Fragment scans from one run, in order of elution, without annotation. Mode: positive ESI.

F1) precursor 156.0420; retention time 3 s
| ProductMz | rel. int. % |
| :-: | :-: |
| 55.935 | 3 |
| 72.938 | 35 |
| 73.938 | 3 |
| 74.097 | 19 |
| 90.948 | 16 |
| 91.000 | 2 |
| 91.992 | 2 |
| 92.948 | 2 |
| 108.958 | 4 |
| 113.964 | 47 |
| 114.965 | 3 |
| 115.964 | 4 |
| 130.063 | 11 |
| 131.974 | 36 |
| 132.975 | 2 |
| 133.976 | 2 |
| 156.042 | 100 |

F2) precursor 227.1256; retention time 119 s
| ProductMz | rel. int. % |
| :-: | :-: |
| 61.894 | 7 |
| 86.097 | 18 |
| 90.978 | 12 |
| 227.125 | 100 |

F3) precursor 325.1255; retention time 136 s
| ProductMz | rel. int. % |
| :-: | :-: |
| 86.096 | 6 |
| 155.118 | 8 |
| 183.113 | 10 |
| 226.163 | 6 |
| 256.826 | 7 |
| 264.715 | 7 |
| 325.126 | 100 |

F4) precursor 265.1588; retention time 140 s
| ProductMz | rel. int. % |
| :-: | :-: |
| 54.046 | 5 |
| 84.081 | 12 |
| 86.097 | 9 |
| 116.071 | 8 |
| 120.081 | 13 |
| 139.012 | 7 |
| 149.132 | 6 |
| 191.247 | 7 |
| 193.101 | 14 |
| 193.119 | 7 |
| 205.102 | 9 |
| 207.116 | 19 |
| 208.124 | 17 |
| 209.128 | 8 |
| 209.913 | 7 |
| 219.116 | 8 |
| 223.112 | 9 |
| 240.863 | 7 |
| 247.149 | 15 |
| 265.159 | 100 |

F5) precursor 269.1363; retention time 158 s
| ProductMz | rel. int. % |
| :-: | :-: |
| 78.035 | 5 |
| 84.074 | 5 |
| 107.049 | 6 |
| 269.135 | 100 |

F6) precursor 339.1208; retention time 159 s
| ProductMz | rel. int. % |
| :-: | :-: |
| 70.066 | 5 |
| 84.081 | 5 |
| 86.097 | 6 |
| 98.053 | 2 |
| 110.071 | 3 |
| 120.081 | 4 |
| 205.766 | 3 |
| 225.122 | 3 |
| 277.750 | 3 |
| 339.120 | 100 |

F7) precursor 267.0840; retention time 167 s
| ProductMz | rel. int. % |
| :-: | :-: |
| 64.890 | 6 |
| 67.076 | 5 |
| 72.081 | 12 |
| 84.081 | 6 |
| 88.107 | 6 |
| 97.066 | 6 |
| 107.050 | 8 |
| 157.100 | 6 |
| 235.057 | 13 |
| 239.965 | 8 |
| 267.083 | 100 |

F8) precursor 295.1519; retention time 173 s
| ProductMz | rel. int. % |
| :-: | :-: |
| 72.081 | 9 |
| 84.081 | 14 |
| 86.097 | 11 |
| 86.941 | 6 |
| 120.988 | 6 |
| 206.118 | 12 |
| 213.164 | 17 |
| 233.247 | 8 |
| 266.056 | 8 |
| 277.141 | 9 |
| 295.149 | 100 |

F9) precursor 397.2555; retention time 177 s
| ProductMz | rel. int. % |
| :-: | :-: |
| 55.895 | 5 |
| 379.172 | 8 |
| 397.260 | 100 |

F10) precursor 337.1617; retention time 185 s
| ProductMz | rel. int. % |
| :-: | :-: |
| 71.958 | 3 |
| 86.097 | 5 |
| 88.992 | 3 |
| 130.948 | 3 |
| 207.000 | 4 |
| 238.054 | 4 |
| 279.077 | 4 |
| 319.152 | 6 |
| 337.162 | 100 |

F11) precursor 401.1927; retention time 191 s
| ProductMz | rel. int. % |
| :-: | :-: |
| 57.898 | 6 |
| 67.887 | 6 |
| 72.081 | 12 |
| 79.958 | 5 |
| 86.097 | 9 |
| 327.853 | 6 |
| 401.192 | 100 |

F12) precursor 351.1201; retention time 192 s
| ProductMz | rel. int. % |
| :-: | :-: |
| 72.004 | 5 |
| 81.070 | 7 |
| 84.081 | 8 |
| 95.086 | 10 |
| 96.066 | 5 |
| 129.950 | 5 |
| 131.085 | 6 |
| 167.042 | 6 |
| 220.184 | 6 |
| 244.179 | 9 |
| 269.187 | 8 |
| 290.182 | 19 |
| 351.119 | 100 |

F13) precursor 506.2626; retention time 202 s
| ProductMz | rel. int. % |
| :-: | :-: |
| 52.075 | 5 |
| 70.066 | 8 |
| 86.097 | 9 |
| 506.260 | 100 |

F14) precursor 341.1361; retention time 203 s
| ProductMz | rel. int. % |
| :-: | :-: |
| 50.936 | 6 |
| 81.071 | 6 |
| 91.054 | 7 |
| 95.086 | 6 |
| 126.092 | 7 |
| 341.135 | 100 |

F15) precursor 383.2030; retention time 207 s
| ProductMz | rel. int. % |
| :-: | :-: |
| 55.055 | 4 |
| 84.082 | 5 |
| 86.097 | 12 |
| 88.023 | 4 |
| 120.080 | 5 |
| 122.941 | 4 |
| 157.101 | 6 |
| 282.131 | 11 |
| 312.689 | 6 |
| 355.101 | 6 |
| 383.204 | 100 |

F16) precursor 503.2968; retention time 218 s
| ProductMz | rel. int. % |
| :-: | :-: |
| 70.033 | 5 |
| 70.066 | 6 |
| 86.097 | 8 |
| 138.977 | 6 |
| 159.091 | 7 |
| 199.108 | 12 |
| 356.349 | 6 |
| 396.767 | 7 |
| 485.290 | 10 |
| 503.292 | 100 |

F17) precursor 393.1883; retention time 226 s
| ProductMz | rel. int. % |
| :-: | :-: |
| 79.055 | 4 |
| 81.070 | 5 |
| 95.086 | 7 |
| 101.006 | 3 |
| 105.070 | 5 |
| 121.101 | 5 |
| 155.070 | 4 |
| 159.116 | 8 |
| 173.134 | 4 |
| 253.195 | 4 |
| 272.927 | 3 |
| 357.243 | 9 |
| 375.176 | 9 |
| 375.215 | 8 |
| 393.184 | 100 |

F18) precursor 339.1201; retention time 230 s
| ProductMz | rel. int. % |
| :-: | :-: |
| 50.078 | 4 |
| 76.991 | 5 |
| 81.070 | 7 |
| 95.085 | 6 |
| 105.070 | 5 |
| 106.899 | 5 |
| 145.101 | 6 |
| 159.116 | 6 |
| 178.086 | 8 |
| 199.146 | 7 |
| 204.164 | 6 |
| 339.121 | 100 |

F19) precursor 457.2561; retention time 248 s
| ProductMz | rel. int. % |
| :-: | :-: |
| 65.991 | 7 |
| 81.070 | 17 |
| 83.060 | 7 |
| 95.086 | 11 |
| 107.086 | 21 |
| 109.102 | 20 |
| 119.086 | 10 |
| 121.101 | 12 |
| 123.081 | 9 |
| 135.081 | 8 |
| 143.086 | 8 |
| 145.101 | 11 |
| 147.117 | 14 |
| 157.100 | 9 |
| 159.117 | 9 |
| 161.133 | 11 |
| 173.131 | 11 |
| 185.133 | 9 |
| 295.250 | 8 |
| 314.307 | 8 |
| 350.251 | 7 |
| 433.093 | 9 |
| 439.240 | 13 |
| 457.253 | 100 |

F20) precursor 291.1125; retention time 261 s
| ProductMz | rel. int. % |
| :-: | :-: |
| 162.063 | 2 |
| 289.097 | 100 |
| 291.112 | 76 |

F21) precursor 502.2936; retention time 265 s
| ProductMz | rel. int. % |
| :-: | :-: |
| 74.883 | 3 |
| 140.068 | 5 |
| 318.078 | 3 |
| 384.135 | 3 |
| 502.295 | 100 |

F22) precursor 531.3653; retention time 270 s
| ProductMz | rel. int. % |
| :-: | :-: |
| 104.995 | 6 |
| 125.976 | 7 |
| 141.831 | 8 |
| 430.193 | 7 |
| 531.373 | 100 |

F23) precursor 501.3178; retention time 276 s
| ProductMz | rel. int. % |
| :-: | :-: |
| 109.101 | 7 |
| 119.085 | 6 |
| 129.103 | 5 |
| 148.112 | 13 |
| 180.102 | 16 |
| 323.874 | 6 |
| 349.910 | 6 |
| 427.106 | 7 |
| 483.313 | 8 |
| 501.324 | 100 |

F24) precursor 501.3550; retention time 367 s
| ProductMz | rel. int. % |
| :-: | :-: |
| 148.012 | 88 |
| 294.873 | 96 |
| 424.048 | 100 |
| 483.340 | 92 |

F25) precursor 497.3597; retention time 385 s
| ProductMz | rel. int. % |
| :-: | :-: |
| 84.081 | 12 |
| 86.097 | 6 |
| 104.107 | 9 |
| 144.915 | 5 |
| 184.073 | 6 |
| 209.050 | 5 |
| 329.247 | 10 |
| 345.238 | 11 |
| 473.753 | 7 |
| 497.362 | 100 |

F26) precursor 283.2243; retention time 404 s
| ProductMz | rel. int. % |
| :-: | :-: |
| 59.968 | 6 |
| 81.070 | 7 |
| 83.086 | 6 |
| 95.086 | 10 |
| 107.049 | 9 |
| 121.101 | 8 |
| 161.132 | 6 |
| 222.114 | 5 |
| 283.224 | 100 |

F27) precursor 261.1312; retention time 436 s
| ProductMz | rel. int. % |
| :-: | :-: |
| 143.056 | 8 |
| 254.139 | 8 |
| 261.131 | 100 |

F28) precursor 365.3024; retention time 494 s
| ProductMz | rel. int. % |
| :-: | :-: |
| 95.855 | 4 |
| 101.057 | 3 |
| 138.055 | 12 |
| 152.132 | 3 |
| 168.065 | 4 |
| 182.947 | 4 |
| 193.197 | 4 |
| 204.088 | 5 |
| 288.244 | 4 |
| 365.302 | 100 |

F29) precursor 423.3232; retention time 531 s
| ProductMz | rel. int. % |
| :-: | :-: |
| 54.075 | 6 |
| 69.071 | 9 |
| 82.956 | 7 |
| 95.086 | 8 |
| 99.070 | 6 |
| 109.102 | 11 |
| 121.101 | 8 |
| 123.117 | 11 |
| 133.102 | 7 |
| 151.112 | 10 |
| 312.114 | 6 |
| 423.321 | 100 |

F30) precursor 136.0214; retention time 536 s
| ProductMz | rel. int. % |
| :-: | :-: |
| 58.990 | 3 |
| 91.054 | 4 |
| 93.070 | 5 |
| 109.076 | 10 |
| 116.076 | 4 |
| 122.971 | 3 |
| 136.022 | 100 |

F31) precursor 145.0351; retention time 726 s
| ProductMz | rel. int. % |
| :-: | :-: |
| 56.966 | 2 |
| 62.930 | 7 |
| 84.960 | 30 |
| 97.008 | 8 |
| 102.971 | 8 |
| 103.956 | 4 |
| 120.981 | 5 |
| 121.966 | 44 |
| 122.019 | 100 |
| 140.030 | 2 |
| 145.035 | 5 |

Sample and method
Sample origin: Rattus norvegicus
Mass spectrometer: Q Exactive
Preparation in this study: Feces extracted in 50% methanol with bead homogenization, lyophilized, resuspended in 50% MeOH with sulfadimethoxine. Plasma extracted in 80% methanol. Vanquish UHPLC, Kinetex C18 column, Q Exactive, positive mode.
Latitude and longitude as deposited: 42.06 N, 87.67 W
Material: feces
Treatment: control diet
Extract: methanol-water methanol-water (1:1)
Method: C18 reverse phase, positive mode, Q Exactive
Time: time point 2
Strain: Sprague Dawley
Study: ONR Primary - Stool and Plasma
